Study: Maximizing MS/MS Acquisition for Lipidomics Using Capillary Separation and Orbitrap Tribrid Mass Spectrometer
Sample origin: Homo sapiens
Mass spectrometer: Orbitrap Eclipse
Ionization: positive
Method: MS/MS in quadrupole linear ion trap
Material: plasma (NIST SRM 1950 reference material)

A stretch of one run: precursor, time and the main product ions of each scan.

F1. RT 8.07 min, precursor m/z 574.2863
strong (>30%): 216.1500 360.1300
medium (5-30%): 80.9611 114.9380 123.0460 159.0471 176.0251 302.2260 320.0561 433.4230

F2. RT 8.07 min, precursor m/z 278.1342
strong (>30%): 57.9120 80.9940 123.1430 204.0520 222.1230
medium (5-30%): 115.0640 162.0461 202.1650 206.0561 216.0781

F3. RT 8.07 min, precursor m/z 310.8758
strong (>30%): 135.0070 175.0000 221.0880 225.0271 239.0641
medium (5-30%): 73.0321 80.9201 91.0650 242.9261 253.0610

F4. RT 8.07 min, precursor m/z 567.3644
strong (>30%): 80.9080 123.1120 196.9971 202.0990 256.7570 284.1440 285.1820 485.1250 486.0780 486.5001

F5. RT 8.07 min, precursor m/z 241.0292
strong (>30%): 90.9330 105.0321
medium (5-30%): 57.0360 68.9471 80.9230 83.0150 95.0840 100.0940 142.1181 223.1871

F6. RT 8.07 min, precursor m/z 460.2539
strong (>30%): 123.0680 216.1331 246.0820 360.2420 460.2520
medium (5-30%): 102.0820 158.9771 176.0900 320.1421
weak (<5%): 242.1320

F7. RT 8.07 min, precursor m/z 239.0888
strong (>30%): 89.0470 90.9731 221.0280
medium (5-30%): 57.0240 73.0011 80.9630 105.0110 111.0500 123.0741 133.0901

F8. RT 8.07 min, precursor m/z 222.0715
strong (>30%): 91.0530 203.9881 222.0730
medium (5-30%): 72.9290 73.9741 80.9410 92.0220
weak (<5%): 95.0371 95.9311 166.0270

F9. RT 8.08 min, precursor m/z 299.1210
strong (>30%): 281.0740
medium (5-30%): 80.9360 83.0161 90.9470 105.0000 117.1250 162.9420 163.9420 165.0791
weak (<5%): 123.0981

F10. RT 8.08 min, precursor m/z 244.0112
strong (>30%): 54.9411 83.0110 85.0140 87.0601 102.1151 103.0311 123.0591 144.0730
medium (5-30%): 104.0841 164.0500

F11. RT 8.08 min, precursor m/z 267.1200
strong (>30%): 80.9341 83.0041 267.1220
medium (5-30%): 56.9380 123.0560 133.1411 140.9460 149.1500 224.9970 249.0891

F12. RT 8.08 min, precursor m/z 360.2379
strong (>30%): 99.0370 123.1031 159.0600 176.0950 216.1091 260.1021
medium (5-30%): 81.0150 100.0230 142.0500 163.1050

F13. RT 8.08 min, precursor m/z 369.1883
strong (>30%): 149.0430 166.9850 299.0380 327.1350 369.1830
medium (5-30%): 91.0450 105.0420 230.9011 232.9731 281.1020

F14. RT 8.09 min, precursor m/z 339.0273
strong (>30%): 80.9400 90.9601 105.0120 135.0190 202.9960
medium (5-30%): 82.9191 158.9410 172.8950 222.9320 270.9450

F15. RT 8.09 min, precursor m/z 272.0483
strong (>30%): 57.9821 123.0691
medium (5-30%): 80.9230 84.1100 101.9930 115.0010 140.0921 163.9500 202.1180 213.9641

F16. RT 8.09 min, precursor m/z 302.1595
strong (>30%): 102.0480 123.1431 302.1641
medium (5-30%): 58.0280 61.9491 81.0140 99.0131 162.0360 176.0370 202.1071

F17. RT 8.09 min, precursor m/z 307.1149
strong (>30%): 80.9140 90.9970 120.9501 170.9491 191.0760 249.0811
medium (5-30%): 164.1270 166.0460 186.8390 289.0370

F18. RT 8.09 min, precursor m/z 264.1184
strong (>30%): 224.1030
medium (5-30%): 100.1190 142.0581 149.9690
weak (<5%): 58.9550 142.9581 168.0410 205.9570 224.9280 247.9670

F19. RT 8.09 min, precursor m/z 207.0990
strong (>30%): 80.9161 165.8980
medium (5-30%): 90.9380 147.0580 162.9510 164.0440 165.0220 189.0910
weak (<5%): 56.9651 148.9991

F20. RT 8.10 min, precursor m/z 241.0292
strong (>30%): 86.0861 126.1561 157.9081 159.8671 168.0630 176.0160 216.0181
medium (5-30%): 100.9901 214.0381 233.9631

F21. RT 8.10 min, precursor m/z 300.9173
strong (>30%): 80.9790 86.0571 87.0321 102.0500 104.9960 123.1370 124.1060 202.1091 216.1030 242.9560

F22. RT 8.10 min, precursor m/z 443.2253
strong (>30%): 123.1080 148.9731 166.9711 191.0270 221.0961 239.0551 249.0800
medium (5-30%): 102.0280 142.9050 299.0240

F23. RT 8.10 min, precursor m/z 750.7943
strong (>30%): 217.0610 227.0480
medium (5-30%): 80.9480 342.9630 352.7580 371.0700 410.8280 420.8231 430.7361 460.9820

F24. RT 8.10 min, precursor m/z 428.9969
strong (>30%): 81.0260 90.9611 98.9410 104.9980 134.9770 167.0300 208.8930 240.9370 292.8231 359.0240

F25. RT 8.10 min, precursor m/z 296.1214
strong (>30%): 90.9641 225.0840 226.0320 253.0540
medium (5-30%): 73.0480 91.9521 159.9320 210.0060 227.0900 228.0970

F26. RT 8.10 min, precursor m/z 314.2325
strong (>30%): 54.9341 84.9321 91.1011 92.0680 148.9431 225.1120
medium (5-30%): 81.0900 123.0611 149.9460 216.0730

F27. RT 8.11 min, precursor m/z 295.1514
strong (>30%): 90.9840 225.0291
medium (5-30%): 72.9840 81.0191 102.0591 123.0971 143.0390 158.9480 202.0630 227.0011

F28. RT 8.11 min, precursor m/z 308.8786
strong (>30%): 59.0070 80.9540 90.9741 104.9800 134.9740 190.9660 241.0291
medium (5-30%): 123.0640 173.0051 249.0840

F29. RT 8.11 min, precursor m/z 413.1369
strong (>30%): 80.9181 82.9461 90.9741 142.9350 158.8810 208.9440 216.9540 218.8970
medium (5-30%): 233.0810 301.1650

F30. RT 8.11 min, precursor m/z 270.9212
strong (>30%): 105.0480 134.9731
medium (5-30%): 80.9140 82.9500 90.9590 116.9590 123.0490 144.9360 164.9840 203.0060

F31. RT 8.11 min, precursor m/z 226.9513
strong (>30%): 90.9670
medium (5-30%): 54.9321 83.0760
weak (<5%): 72.9600

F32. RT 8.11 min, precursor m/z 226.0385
strong (>30%): 104.9800
medium (5-30%): 56.9310 79.0100 81.0601 117.0180 147.0750
weak (<5%): 95.1080 97.0571 197.0830 207.1091

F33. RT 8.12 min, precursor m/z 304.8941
strong (>30%): 164.0531
medium (5-30%): 81.0150 90.9790 102.0551 123.0620 143.0531 202.1171 245.0020 247.0040
weak (<5%): 145.0461

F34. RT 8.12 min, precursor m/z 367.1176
strong (>30%): 80.8981 90.9980 104.9790 134.9190 187.0241 190.9540 203.0100 226.0900 244.0060 248.9480

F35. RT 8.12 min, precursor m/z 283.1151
strong (>30%): 88.0620 142.0750

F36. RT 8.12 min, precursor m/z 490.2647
strong (>30%): 102.0650 123.1300 246.1910
medium (5-30%): 80.9191 82.9621 99.0250 225.9820 348.9521 390.1380 432.0941

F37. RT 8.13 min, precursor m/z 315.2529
strong (>30%): 80.9871 102.0480 123.1230 135.0141 193.0891 202.0811 246.0891
medium (5-30%): 143.1150 149.0130 203.0901

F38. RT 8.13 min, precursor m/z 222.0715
strong (>30%): 72.9700 91.0741
medium (5-30%): 57.0431 57.9610 81.0390 94.9950 105.0010 137.0361 143.0000 161.0180

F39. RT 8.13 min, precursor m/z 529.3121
strong (>30%): 529.3051
medium (5-30%): 102.0930 123.0590 184.1800 222.8910 429.2470 469.2300 511.2870
weak (<5%): 228.1500 413.2520

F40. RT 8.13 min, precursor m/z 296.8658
strong (>30%): 64.9431 78.9870 80.8931 91.0360 160.9801 224.9230 227.0401
medium (5-30%): 83.0060 132.9800 229.0420

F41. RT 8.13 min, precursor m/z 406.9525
strong (>30%): 134.9420 203.0370 270.9231
medium (5-30%): 82.9570 90.9990 105.0421 144.9651 230.9530 289.0390 339.0520

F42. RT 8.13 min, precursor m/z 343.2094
strong (>30%): 203.0311
medium (5-30%): 80.9960 86.0981 89.0350 123.0981 144.0690 164.0630 216.1281 225.9420 327.1000

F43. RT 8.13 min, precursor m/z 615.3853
strong (>30%): 102.0640 123.1020 200.0460 216.1730 314.2790 371.2591 401.2100
medium (5-30%): 202.1071 216.9150 515.1981

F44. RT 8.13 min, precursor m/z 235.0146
strong (>30%): 57.0471 179.0690
medium (5-30%): 81.0220 86.0011 95.0411 98.9450 102.0900 123.0861 175.0571 217.1400

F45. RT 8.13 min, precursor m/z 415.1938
strong (>30%): 119.0800 142.9090
medium (5-30%): 80.9081 82.9250 90.9680 123.0080 220.9211 278.9250 289.0130 344.9930

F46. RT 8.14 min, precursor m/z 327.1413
strong (>30%): 80.9091 98.9821 191.0441 232.9860
medium (5-30%): 64.9000 82.8840 122.9871 174.9750 189.0410 269.0380

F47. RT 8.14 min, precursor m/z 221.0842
strong (>30%): 148.9901
medium (5-30%): 73.0360 75.0240 91.0151 93.0600 96.9430 105.0170 163.0360 177.0410 205.0040

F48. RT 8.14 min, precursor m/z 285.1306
strong (>30%): 80.9341 90.9700
medium (5-30%): 123.1520 148.9930 217.0340
weak (<5%): 56.9911 83.9980 98.9000 158.8910 224.9740

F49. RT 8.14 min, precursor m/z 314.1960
strong (>30%): 54.9431 80.9670 85.0181 92.1031 149.0170 149.9510 225.1481
medium (5-30%): 99.9920 123.0461 216.1610

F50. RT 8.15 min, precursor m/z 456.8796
strong (>30%): 80.9720 82.8960 102.0800 123.0431 134.9901 184.1711 202.0491 246.1320 334.7541
medium (5-30%): 262.9261

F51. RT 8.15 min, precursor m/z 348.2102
strong (>30%): 184.1470 185.1920
medium (5-30%): 80.9071 82.9380 144.8570 146.9790 212.9550 230.9230 289.1250 291.0830

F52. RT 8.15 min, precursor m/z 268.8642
strong (>30%): 80.9380 82.9400 99.0400 188.9540
medium (5-30%): 54.9271 64.9240 123.0501 132.9720 142.9530 209.0030

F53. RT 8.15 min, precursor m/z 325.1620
strong (>30%): 80.9860 82.9600 189.1030 265.0060 267.0560
medium (5-30%): 56.9920 135.0441 198.8970 204.8060 221.1740

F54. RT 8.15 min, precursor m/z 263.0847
strong (>30%): 81.0161 82.9130 135.0240 203.0150 221.0300
medium (5-30%): 64.9260 123.0770 144.9770 147.0451 245.1280

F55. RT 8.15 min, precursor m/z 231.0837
strong (>30%): 64.9980 104.9210 162.9770
medium (5-30%): 56.9010 83.0320 133.0640 175.1590 185.0010 203.0120 213.0440

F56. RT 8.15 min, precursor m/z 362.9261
strong (>30%): 90.9790 158.9541
medium (5-30%): 80.9501 226.9651 304.9870
weak (<5%): 102.0830 121.0900 149.0011 244.9391 302.9410

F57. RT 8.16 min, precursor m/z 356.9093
strong (>30%): 80.9800 91.0080 123.1620 143.0510 158.9881 202.0090 216.0840 220.9131 250.1810
medium (5-30%): 288.9961

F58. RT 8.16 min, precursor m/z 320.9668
strong (>30%): 80.9781 82.9130 135.0641 203.0551
medium (5-30%): 98.9650 122.9851 140.9380 142.9770 184.8680 262.9290

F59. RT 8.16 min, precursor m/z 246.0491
strong (>30%): 84.0191 99.1260 101.0520 102.0940 115.0591 146.0170 163.9991
medium (5-30%): 161.9290 189.0660 204.0291

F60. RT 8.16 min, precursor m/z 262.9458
strong (>30%): 80.9450 82.9270 134.9530 203.0251 221.0251
medium (5-30%): 64.9331 163.0610 164.0540 165.0181 245.0780

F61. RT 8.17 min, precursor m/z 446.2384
strong (>30%): 91.1261 99.1040 102.0720 359.0600 359.8600 360.2031
medium (5-30%): 72.9800 148.9471 246.0720 341.9510

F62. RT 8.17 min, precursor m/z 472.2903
strong (>30%): 102.0821 123.1490 216.0490 258.1631
medium (5-30%): 84.1081 101.0550 103.0880 202.1491 210.0361 372.0760

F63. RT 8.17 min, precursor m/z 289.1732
strong (>30%): 90.9800 148.0520 166.0900
medium (5-30%): 80.9030 88.0770 98.9901 104.9810 168.9251 220.8900 231.0030

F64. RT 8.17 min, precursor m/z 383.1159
strong (>30%): 203.0491
medium (5-30%): 80.9710 135.0090 215.9871 241.9870 325.0120
weak (<5%): 82.9390 244.9670 246.9780 267.0670

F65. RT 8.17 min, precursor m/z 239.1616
strong (>30%): 73.0320 89.0070 91.0460 123.1121 221.0170
medium (5-30%): 56.9520 64.9201 81.0520 105.0201 163.1560

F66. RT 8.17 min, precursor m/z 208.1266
strong (>30%): 67.0340 148.0921 166.0661
medium (5-30%): 146.0690 165.1700 167.0070
weak (<5%): 149.9150

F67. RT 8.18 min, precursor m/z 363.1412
strong (>30%): 90.9751 158.9881
medium (5-30%): 80.9450 149.0121 226.9480 304.9270
weak (<5%): 57.0440 121.1190 244.9750

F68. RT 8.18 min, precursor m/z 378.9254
strong (>30%): 80.8980 82.9110 134.9760
medium (5-30%): 123.1090 143.0621 174.9850 202.1220 216.1350 242.7500 320.9190

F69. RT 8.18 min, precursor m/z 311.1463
strong (>30%): 221.0990 225.0260 239.0040
medium (5-30%): 72.9560 80.9730 90.9670 135.0110 174.9760 230.9131 252.9690

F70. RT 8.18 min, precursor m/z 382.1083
strong (>30%): 164.0571 241.0060
medium (5-30%): 80.9260 82.9061 90.9360 120.0000 133.9540 210.0901 322.1410 323.8900

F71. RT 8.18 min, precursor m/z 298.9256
strong (>30%): 281.1371
medium (5-30%): 80.9210 82.9320 90.9330 105.0210 117.0400 162.9860 163.8530 165.0320 240.9530

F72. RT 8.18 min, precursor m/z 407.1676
strong (>30%): 134.9691 203.0081
medium (5-30%): 82.8970 91.0611 226.9570 230.9230 270.9040 288.9060 339.0210 349.1591

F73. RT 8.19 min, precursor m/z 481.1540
strong (>30%): 90.9341 158.9281 164.9001 208.9840 216.8900 218.9090 298.8320
medium (5-30%): 226.9540 249.0410 286.9970

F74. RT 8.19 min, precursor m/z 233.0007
strong (>30%): 56.9980 80.9071 96.9481 104.9830 153.0011 175.0560
medium (5-30%): 107.0941 121.0301 214.8330 215.2250

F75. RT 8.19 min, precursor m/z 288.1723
strong (>30%): 74.0790 85.0001 147.0470 162.0370
medium (5-30%): 80.9380 82.9930 99.9790 123.1200 156.1570 165.0260

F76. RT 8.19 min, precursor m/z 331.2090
strong (>30%): 80.8980 134.9680 143.1231 202.0910 216.1100 217.0690
medium (5-30%): 98.9501 158.9740 166.9670 188.9070

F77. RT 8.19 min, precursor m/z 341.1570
strong (>30%): 72.9581 80.9740 91.0850 99.0370 324.9780
medium (5-30%): 122.9830 204.9460 222.8370 244.8940 272.8460

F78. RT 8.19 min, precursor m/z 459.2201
strong (>30%): 91.0220 148.9901 166.9540 221.1420 225.0980 239.0211 254.9950 295.0031 299.0880
medium (5-30%): 123.1021

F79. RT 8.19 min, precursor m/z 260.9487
strong (>30%): 80.9341 135.0690
medium (5-30%): 82.9581 144.8940 203.1391 218.9110
weak (<5%): 105.0040 143.0100 177.0491 200.9820

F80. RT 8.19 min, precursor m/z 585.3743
strong (>30%): 102.1200 123.1151 184.1130 202.1080 216.1440 284.1981 371.0920 371.4520 385.1660 485.2520

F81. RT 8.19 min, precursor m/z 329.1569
strong (>30%): 80.9510 98.9660 134.9660 203.0121 329.1610
medium (5-30%): 123.1140 162.8940 197.1250 255.1160 270.8430

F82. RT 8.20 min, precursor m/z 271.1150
strong (>30%): 105.0040 135.0051
medium (5-30%): 81.0350 82.9290 90.9530 116.9771 123.0891 144.9800 203.0500 213.0331

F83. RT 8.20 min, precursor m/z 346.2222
strong (>30%): 80.8740 91.0490 102.1171 103.0870 123.1300 246.1151 247.1060 289.0490
medium (5-30%): 142.9900 329.1990

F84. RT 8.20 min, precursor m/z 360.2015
strong (>30%): 102.0940 159.0101 216.1451 360.1971
medium (5-30%): 99.0900 123.0971 142.0370 163.0850 176.1040 260.1650

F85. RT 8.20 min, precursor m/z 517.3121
strong (>30%): 102.1120 123.0751 200.0941 225.1080 239.0910 302.2350 449.3630
medium (5-30%): 221.1600 255.0861 328.2310

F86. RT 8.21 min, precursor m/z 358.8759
strong (>30%): 80.9211 99.0510 100.0741 300.9270
medium (5-30%): 82.9880 96.8570 104.9480 222.8970 232.8490 240.9210

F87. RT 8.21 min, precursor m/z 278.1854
strong (>30%): 204.0040 206.0771 222.0291
medium (5-30%): 57.9720 80.8880 123.1430 161.9910 171.0210 210.0370 216.1610

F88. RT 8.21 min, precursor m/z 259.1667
strong (>30%): 80.8921 82.9081 158.8950 191.0190 212.9790
medium (5-30%): 98.9820 119.1200 142.9041 184.9690 214.9450

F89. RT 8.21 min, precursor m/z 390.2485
strong (>30%): 102.0800 123.1090 249.0750 290.1880
medium (5-30%): 80.9550 143.0370 189.0870 202.1610 210.0410 246.1760

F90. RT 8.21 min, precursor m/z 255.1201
strong (>30%): 80.9250
medium (5-30%): 56.9911 68.9970 82.9670 95.0621 123.1251 128.8801 134.9371 138.9590 211.1050

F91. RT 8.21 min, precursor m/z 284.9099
strong (>30%): 80.9150 90.9530
medium (5-30%): 88.1141 149.0060 158.8940 216.9970
weak (<5%): 82.9770 84.0150 98.9940 123.0920

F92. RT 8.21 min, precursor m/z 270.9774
strong (>30%): 104.9830 134.9510
medium (5-30%): 80.9780 82.9481 117.0690 123.0430 141.9910 144.9540 203.0710 212.9720

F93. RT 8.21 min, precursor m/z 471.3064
strong (>30%): 471.3100
medium (5-30%): 123.1210 164.9030 184.1371 331.2680 371.2621
weak (<5%): 202.0850 302.1890 324.2860 424.4200

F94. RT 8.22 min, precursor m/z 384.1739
strong (>30%): 253.0941
medium (5-30%): 59.0590 123.1100 158.0690 183.9601 202.9561 204.0900 209.9631 243.0420 279.1631

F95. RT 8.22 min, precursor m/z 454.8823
strong (>30%): 80.8760 135.0201
medium (5-30%): 206.8510 216.9660 220.9490 260.9290 271.0620 386.9880 394.8200 396.7460

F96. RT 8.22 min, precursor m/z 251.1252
strong (>30%): 58.9631 134.9670
medium (5-30%): 80.9850 95.1130 98.9301 120.0461 133.1010 149.0011 190.9850 233.1640

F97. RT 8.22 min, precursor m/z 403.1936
strong (>30%): 80.9191 91.0220 99.0431 100.0860 197.0560 225.0070 225.9980 240.0650 266.9211 296.1200

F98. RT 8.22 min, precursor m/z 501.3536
strong (>30%): 102.1291 123.0390 200.1730 203.1170 257.1420 401.2780
medium (5-30%): 181.0650 295.1090 365.0350 400.9690

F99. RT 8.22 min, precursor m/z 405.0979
strong (>30%): 80.9471 83.0011 91.0490 104.9170 134.9980 230.9541 278.9140 288.9710
medium (5-30%): 200.9100 286.8560

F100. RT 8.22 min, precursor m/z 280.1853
strong (>30%): 57.9881 80.9881 149.0700 149.9650 224.0190
medium (5-30%): 56.9220 100.9790 123.0511 161.9910 202.0680

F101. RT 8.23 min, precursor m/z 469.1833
strong (>30%): 80.9670 102.0110 168.1170 216.9541
medium (5-30%): 123.0950 184.1470 206.9470 264.9290 343.1100 369.1990

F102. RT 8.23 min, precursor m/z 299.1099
strong (>30%): 281.1281
medium (5-30%): 80.9051 83.0250 90.9930 104.8901 116.9971 123.1401 162.9990 165.0590 240.9641

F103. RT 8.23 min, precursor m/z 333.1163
strong (>30%): 80.9051
medium (5-30%): 90.9640 123.1130 134.9960 143.0930 196.8810 202.1190 216.1860 216.9651 272.8411

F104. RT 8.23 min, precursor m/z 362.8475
strong (>30%): 90.9301 158.9081
medium (5-30%): 80.9451 226.8870 244.8680 304.8961
weak (<5%): 102.0550 123.0750 202.0331 303.0470

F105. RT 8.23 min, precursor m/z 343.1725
strong (>30%): 80.9820 90.9790
medium (5-30%): 102.0820 123.1400 143.0871 145.0271 158.9150 202.0920 217.0600 220.0370

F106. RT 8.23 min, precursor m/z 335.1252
strong (>30%): 80.8901 82.9240
medium (5-30%): 90.8840 140.9190 148.9951 198.8761 217.0230 218.9830 275.0551 277.1851

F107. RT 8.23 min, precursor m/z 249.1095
strong (>30%): 80.8740 118.0850 161.0571 191.0630 192.9921
medium (5-30%): 56.9430 64.9781 133.0500 203.0831 221.0370

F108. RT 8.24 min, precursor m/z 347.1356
strong (>30%): 80.9481 82.8970 91.0281 102.0540 224.0180 247.1001 288.9880
medium (5-30%): 103.0551 143.0260 230.9700

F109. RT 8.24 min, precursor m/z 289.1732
strong (>30%): 80.9840 102.0640 123.1281 145.0551 147.9931 149.0190 165.9850 167.0050 168.0350 202.0960

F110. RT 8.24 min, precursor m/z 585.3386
strong (>30%): 102.1160 123.0770 184.1600 202.1110 216.1541 284.1780 371.1060 385.2111 485.3230
medium (5-30%): 302.2140

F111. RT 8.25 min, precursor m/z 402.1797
strong (>30%): 80.9270 90.9830 99.0630 123.0510 197.0620 208.8311 225.1160 225.9541 240.0990 296.1120

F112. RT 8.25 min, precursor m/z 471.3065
strong (>30%): 102.0711 123.0581 216.0741 258.1300
medium (5-30%): 81.1150 133.0561 210.0620 246.1080 332.0861 372.2440

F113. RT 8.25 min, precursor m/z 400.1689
strong (>30%): 221.1420 226.0470 352.1850
medium (5-30%): 56.9491 81.0050 123.0960 143.1210 161.9500 258.9691 269.0370

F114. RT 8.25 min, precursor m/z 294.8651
strong (>30%): 90.9911 225.0580
medium (5-30%): 72.9781 81.0150 102.1080 123.0201 143.0730 158.9660 202.1071 227.0381

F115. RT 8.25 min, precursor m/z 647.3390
strong (>30%): 216.0961 433.2650
medium (5-30%): 123.1111 159.0990 202.0880 242.1891 386.1070 416.1250 432.7670 453.1771

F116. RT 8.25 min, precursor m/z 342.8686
strong (>30%): 90.9790 123.1190 143.0211 158.9180 202.0520 217.0490
medium (5-30%): 102.0210 145.0750 148.9310 216.1190

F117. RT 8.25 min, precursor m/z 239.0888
strong (>30%): 44.9090 56.9901 73.0620 89.0601 91.0270 104.9811 123.0760 221.1170
medium (5-30%): 81.0820 165.0610

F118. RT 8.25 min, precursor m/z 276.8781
strong (>30%): 80.9171 82.9221
medium (5-30%): 90.9280 140.8770 148.9130 157.0310 163.0240 217.0500 219.0170 235.1210
